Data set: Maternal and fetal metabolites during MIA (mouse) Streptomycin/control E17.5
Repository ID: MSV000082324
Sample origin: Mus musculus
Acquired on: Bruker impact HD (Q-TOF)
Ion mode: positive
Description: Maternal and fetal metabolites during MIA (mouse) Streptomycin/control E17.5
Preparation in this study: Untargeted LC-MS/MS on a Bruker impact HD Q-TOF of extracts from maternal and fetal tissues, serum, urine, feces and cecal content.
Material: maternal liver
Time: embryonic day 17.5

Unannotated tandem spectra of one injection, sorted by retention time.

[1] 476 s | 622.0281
mz,intensity
95.085,17
98.986,32
133.096,33
165.079,19
204.974,32
228.929,29
245.935,18
247.935,40
261.034,18
265.940,20
269.940,25
274.923,21
289.943,39
309.952,33
331.958,47
334.939,21
349.967,43
352.952,19
361.275,121
393.969,62
405.106,22
413.972,21
475.992,19
477.987,19
520.337,23
540.006,54
558.017,42
622.027,999

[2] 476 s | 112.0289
mz,intensity
93.021,557
96.007,60
97.007,174
97.999,49
99.019,76
101.014,73
103.022,68
106.012,76
106.028,73
109.018,87
112.029,999

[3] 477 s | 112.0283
mz,intensity
84.014,124
88.025,56
93.020,136
97.011,84
98.007,116
99.020,169
102.027,48
106.015,150
106.031,49
106.103,26
107.013,96
109.012,59
112.029,999

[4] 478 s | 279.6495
mz,intensity
86.095,150
104.104,359
107.087,185
118.920,144
124.992,299
130.081,209
130.999,150
141.891,144
151.009,144
158.040,168
162.947,138
167.025,180
167.045,269
172.955,293
180.955,221
184.073,999
190.051,168
192.955,161
198.968,221
216.981,628
228.981,215
240.033,144
240.098,592
241.106,155
250.117,155
251.855,161
252.229,144
260.082,150

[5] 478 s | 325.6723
mz,intensity
83.048,205
104.074,205
136.931,450
166.061,205
166.942,210
167.049,164
168.049,175
178.050,199
180.953,181
184.072,614
185.082,321
198.969,321
210.970,310
211.985,193
228.975,321
240.103,286
244.031,164
253.059,205
258.943,286
279.182,158
279.700,275
280.115,333
280.148,999
289.156,853
289.211,158
300.178,257
309.163,169
325.675,327

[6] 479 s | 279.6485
mz,intensity
86.095,543
104.106,903
110.093,228
112.990,220
125.014,235
136.931,353
149.008,228
150.038,184
154.946,382
162.950,543
163.018,235
166.062,257
172.946,184
184.074,999
198.966,668
216.982,448
217.979,198
224.107,507
228.973,382
233.047,184
240.103,948
241.012,228
241.110,367
242.871,220
244.025,360
265.298,294

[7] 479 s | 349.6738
mz,intensity
104.108,189
105.110,85
118.919,91
119.019,104
125.002,375
157.022,85
157.999,119
162.943,97
167.046,91
180.961,228
184.047,104
184.072,591
198.969,131
213.055,116
216.973,100
228.076,137
228.979,128
240.102,277
254.993,100
257.084,107
259.012,100
265.104,134
267.132,104
274.122,88
296.119,85
304.151,999
313.152,110
314.154,100

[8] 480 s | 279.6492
mz,intensity
81.072,295
86.094,142
104.107,590
134.000,187
136.988,193
149.013,182
153.928,136
158.055,255
162.945,176
166.986,131
167.044,295
172.951,255
176.960,159
184.078,999
190.960,221
195.018,148
216.979,272
217.984,176
222.095,165
228.986,136
238.039,159
240.104,182
241.118,227
244.212,187
246.992,272
259.111,210
263.193,148
271.140,244

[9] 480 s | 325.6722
mz,intensity
101.062,115
104.106,209
136.061,111
149.011,98
171.028,115
172.941,111
173.129,124
184.072,524
198.972,142
204.985,80
210.959,98
216.974,182
239.088,120
240.095,195
243.000,93
254.988,129
275.159,120
279.321,111
280.148,999
280.311,275
281.197,89
281.221,115
283.273,84
289.120,89
289.152,675
290.087,115
290.138,93
304.151,115

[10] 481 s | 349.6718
mz,intensity
79.046,92
86.096,121
104.106,77
118.921,155
132.053,77
135.115,72
145.093,69
162.946,69
167.049,89
172.129,72
175.110,69
180.960,100
184.073,247
201.162,69
203.179,80
216.986,112
223.049,98
228.975,155
240.101,330
259.034,89
265.102,69
270.039,106
273.006,121
274.112,123
296.082,80
304.150,999
306.147,69
313.156,72

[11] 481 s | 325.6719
mz,intensity
95.013,129
98.982,116
111.043,168
142.076,129
150.040,116
153.889,187
154.938,122
158.040,226
166.072,187
178.051,84
184.076,999
184.944,148
188.971,213
194.016,77
203.035,110
207.052,142
240.099,168
255.005,161
257.085,103
262.031,110
265.131,116
280.123,193
280.150,367
287.060,103
289.154,148
294.928,168
314.069,174
324.133,155

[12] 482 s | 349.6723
mz,intensity
77.038,114
86.091,133
104.105,247
124.999,285
131.084,171
136.930,181
154.943,114
158.045,143
160.109,124
160.980,181
162.949,190
166.062,128
167.046,185
184.072,695
209.934,109
219.169,114
220.975,147
223.047,147
224.067,114
240.058,114
240.090,162
259.169,138
296.052,119
304.040,128
304.154,999
304.284,133
313.158,181
348.142,143

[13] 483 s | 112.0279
mz,intensity
84.015,49
88.020,39
90.012,28
93.019,155
98.008,46
99.021,119
100.013,90
106.015,51
106.028,50
107.015,60
109.011,33
112.029,999

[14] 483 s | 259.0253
mz,intensity
131.004,340
149.013,415
149.997,58
158.017,72
166.983,58
167.019,340
168.971,137
180.101,51
184.043,61
184.959,161
184.991,510
185.038,63
186.984,84
187.098,70
188.006,65
203.001,450
204.118,75
207.960,72
208.975,58
212.024,68
214.114,56
223.048,999
224.050,107
225.021,72
228.957,56
231.091,121
235.802,84
259.028,172

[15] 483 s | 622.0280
mz,intensity
157.103,18
232.925,17
235.100,18
244.923,50
246.921,25
247.930,19
265.948,20
269.934,39
270.004,17
274.934,23
290.929,41
300.935,17
307.878,24
331.950,27
334.188,17
340.995,18
349.963,23
353.961,22
388.358,19
395.967,18
467.886,18
475.992,60
477.994,37
480.551,21
483.514,18
537.900,20
540.005,128
622.027,999

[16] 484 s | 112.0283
mz,intensity
75.009,41
84.016,91
88.002,37
90.016,43
90.062,60
92.986,38
93.020,285
97.009,122
98.006,30
99.020,191
99.989,23
100.023,34
106.011,36
109.007,45
109.994,34
112.027,999

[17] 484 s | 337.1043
mz,intensity
109.101,74
118.923,59
123.039,53
125.020,55
131.002,45
156.971,47
186.836,76
193.076,51
195.016,43
196.078,45
217.983,45
235.015,59
235.078,61
243.051,47
244.950,47
247.033,63
247.759,61
262.945,72
263.005,104
273.998,53
275.145,61
278.124,53
292.155,65
294.937,47
302.840,80
335.223,72
335.308,76
337.105,999

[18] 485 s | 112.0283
mz,intensity
75.010,21
75.043,13
80.996,31
87.981,40
88.005,41
88.024,50
90.015,26
93.020,397
97.011,132
98.007,27
98.973,19
99.005,22
99.023,77
100.012,13
107.011,48
110.017,36
112.028,999

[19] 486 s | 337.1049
mz,intensity
121.062,51
121.093,53
131.004,114
149.012,121
179.990,41
197.954,55
214.983,47
217.066,59
228.932,57
238.982,74
240.244,41
246.950,72
247.044,49
249.982,55
250.975,47
254.056,51
254.946,57
263.000,47
273.060,47
277.122,51
279.977,69
294.104,82
296.946,51
312.873,49
335.149,47
335.218,108
335.279,123
337.104,999

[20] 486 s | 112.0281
mz,intensity
74.936,19
74.957,11
80.992,30
84.013,53
88.004,54
88.024,21
89.952,18
91.029,20
93.020,303
94.013,25
97.010,140
98.007,30
99.021,162
99.981,10
100.014,25
102.012,49
103.023,51
106.015,51
109.037,20
112.029,999

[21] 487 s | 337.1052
mz,intensity
98.975,38
125.023,59
131.001,69
133.064,138
135.090,117
146.997,82
148.112,51
167.072,69
183.144,51
236.034,66
244.939,46
247.170,46
249.175,41
262.959,89
275.123,71
276.010,33
280.168,54
280.901,36
289.214,84
308.899,36
321.235,74
331.218,54
333.253,38
333.945,46
335.165,48
335.208,48
337.102,999

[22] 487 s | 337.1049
mz,intensity
133.064,141
145.099,74
149.015,71
151.005,77
184.947,67
208.100,84
227.015,67
260.941,87
261.012,94
262.982,124
267.010,77
277.221,128
282.896,61
293.151,91
300.976,104
318.090,141
335.226,87
337.109,999

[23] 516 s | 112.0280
mz,intensity
74.977,20
79.017,41
84.014,97
88.003,81
89.002,68
93.021,464
97.010,352
98.009,146
99.022,124
99.946,32
100.012,100
100.039,31
101.011,22
102.961,43
103.023,70
106.014,184
107.013,109
108.026,29
109.012,65
110.017,29
112.027,999

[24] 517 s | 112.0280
mz,intensity
75.009,50
78.998,32
81.009,26
84.015,83
88.003,43
88.018,49
89.003,50
90.017,76
93.021,118
97.010,171
98.005,102
99.021,46
100.011,22
100.993,18
103.027,30
106.014,173
109.018,79
110.015,51
112.028,999

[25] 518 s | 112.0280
mz,intensity
79.019,32
88.003,147
89.005,45
90.014,22
90.885,33
93.019,437
97.010,90
98.008,141
98.083,30
99.021,118
100.013,133
101.011,71
102.956,29
103.027,74
106.015,281
107.012,57
108.025,32
109.017,105
110.011,22
112.028,999

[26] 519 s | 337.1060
mz,intensity
95.081,507
125.005,428
131.004,999
140.960,380
156.077,365
159.116,254
161.990,444
167.014,222
169.015,333
179.069,238
192.965,317
198.988,333
205.006,492
224.981,761
239.019,365
243.294,349
249.191,460
258.919,269
262.999,618
270.817,254
275.070,476
291.968,222
296.968,412
310.017,396
312.738,333
335.124,254
335.218,444
335.302,365

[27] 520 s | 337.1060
mz,intensity
130.999,65
149.013,54
151.011,87
156.084,45
194.091,102
200.916,48
228.998,40
230.148,79
231.066,73
246.866,40
263.016,73
272.957,37
274.014,79
275.142,59
276.201,51
290.949,71
294.894,51
295.029,71
302.024,65
306.675,113
307.923,59
317.179,59
326.893,54
335.115,40
335.177,54
335.214,87
335.298,56
337.102,999

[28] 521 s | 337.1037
mz,intensity
137.127,126
140.895,141
149.010,91
150.995,116
155.001,141
156.086,101
167.055,106
200.927,131
210.028,141
223.052,96
227.020,121
242.851,141
246.989,116
255.210,131
260.870,91
279.009,111
279.036,187
282.961,121
294.244,177
295.991,121
297.870,106
300.958,136
301.050,131
308.880,101
333.172,131
335.126,328
335.231,121
337.102,999

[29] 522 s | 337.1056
mz,intensity
85.086,118
131.004,110
139.112,162
156.082,61
161.130,142
168.976,73
186.998,97
203.058,77
218.948,138
223.050,179
227.014,97
236.931,162
237.018,106
258.953,69
262.921,77
263.007,353
263.921,102
271.011,69
275.203,114
277.225,73
278.219,150
279.961,122
287.066,118
294.910,142
316.843,73
331.874,102
335.095,77
337.105,999

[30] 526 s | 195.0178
mz,intensity
119.953,326
121.087,999
135.044,571
136.054,449
149.009,550
154.964,224
167.041,591
167.077,571
168.992,408
184.027,877
